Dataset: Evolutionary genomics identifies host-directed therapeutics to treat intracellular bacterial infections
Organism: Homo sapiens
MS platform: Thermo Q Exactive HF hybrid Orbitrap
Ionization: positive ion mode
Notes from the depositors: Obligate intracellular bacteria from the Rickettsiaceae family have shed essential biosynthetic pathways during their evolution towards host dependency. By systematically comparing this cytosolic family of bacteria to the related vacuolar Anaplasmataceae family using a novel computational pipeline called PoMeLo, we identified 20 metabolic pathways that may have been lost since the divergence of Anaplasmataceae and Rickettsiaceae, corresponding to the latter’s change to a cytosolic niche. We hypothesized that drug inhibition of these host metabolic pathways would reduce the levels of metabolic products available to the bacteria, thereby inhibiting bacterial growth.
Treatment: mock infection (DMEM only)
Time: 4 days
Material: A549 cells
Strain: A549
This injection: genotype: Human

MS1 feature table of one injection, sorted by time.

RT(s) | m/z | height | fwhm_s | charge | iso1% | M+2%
513 | 287.162 | 2.6e5 | 3 | - | - | -
513 | 368.229 | 1.9e6 | 5 | 1 | 22 | -
513 | 169.072 | 1.0e6 | 3 | - | - | -
513 | 175.103 | 8.4e5 | 3 | - | - | -
513 | 156.071 | 8.3e5 | 4 | - | - | -
513 | 107.086 | 7.1e5 | 5 | - | - | -
513 | 368.175 | 6.9e5 | 2 | - | - | -
513 | 286.151 | 6.6e5 | 3 | - | - | -
513 | 346.193 | 6.1e5 | 2 | - | - | -
513 | 345.249 | 4.1e5 | 3 | - | - | -
513 | 81.064 | 3.5e5 | 3 | - | - | -
513 | 390.211 | 3.3e5 | 3 | - | - | -
513 | 579.228 | 3.3e5 | 3 | - | - | -
513 | 172.091 | 2.9e5 | 2 | - | - | -
513 | 838.464 | 2.6e5 | 4 | 3 | 127 | -
513 | 168.066 | 2.3e5 | 3 | - | - | -
513 | 676.370 | 3.6e5 | 4 | - | - | -
513 | 216.095 | 3.1e5 | 31 | - | - | -
513 | 267.109 | 3.1e5 | 3 | - | - | -
513 | 77.039 | 2.8e5 | 7 | - | - | -
513 | 264.119 | 2.4e5 | 3 | - | - | -
514 | 84.044 | 1.7e6 | 1 | 1 | 6 | -
514 | 88.069 | 1.6e6 | 1 | - | - | -
514 | 156.150 | 7.6e5 | 4 | - | - | -
514 | 214.102 | 4.3e5 | 2 | - | - | -
514 | 315.203 | 3.7e5 | 6 | - | - | -
514 | 191.040 | 2.7e5 | 2 | - | - | -
514 | 347.186 | 1.0e6 | 2 | - | - | -
514 | 106.102 | 8.6e5 | 1 | - | - | -
514 | 320.172 | 7.6e5 | 2 | - | - | -
514 | 342.155 | 5.2e5 | 4 | - | - | -
515 | 231.098 | 2.2e6 | 2 | - | - | -
515 | 325.204 | 2.0e6 | 2 | - | - | -
515 | 173.084 | 9.5e5 | 3 | - | - | -
515 | 359.265 | 3.8e5 | 6 | - | - | -
515 | 171.076 | 3.3e5 | 5 | - | - | -
515 | 324.197 | 3.2e5 | 2 | - | - | -
515 | 92.037 | 3.2e5 | 79 | - | - | -
515 | 384.150 | 2.2e6 | 4 | 1 | 19 | -
515 | 535.250 | 1.6e6 | 2 | 1 | 20 | -
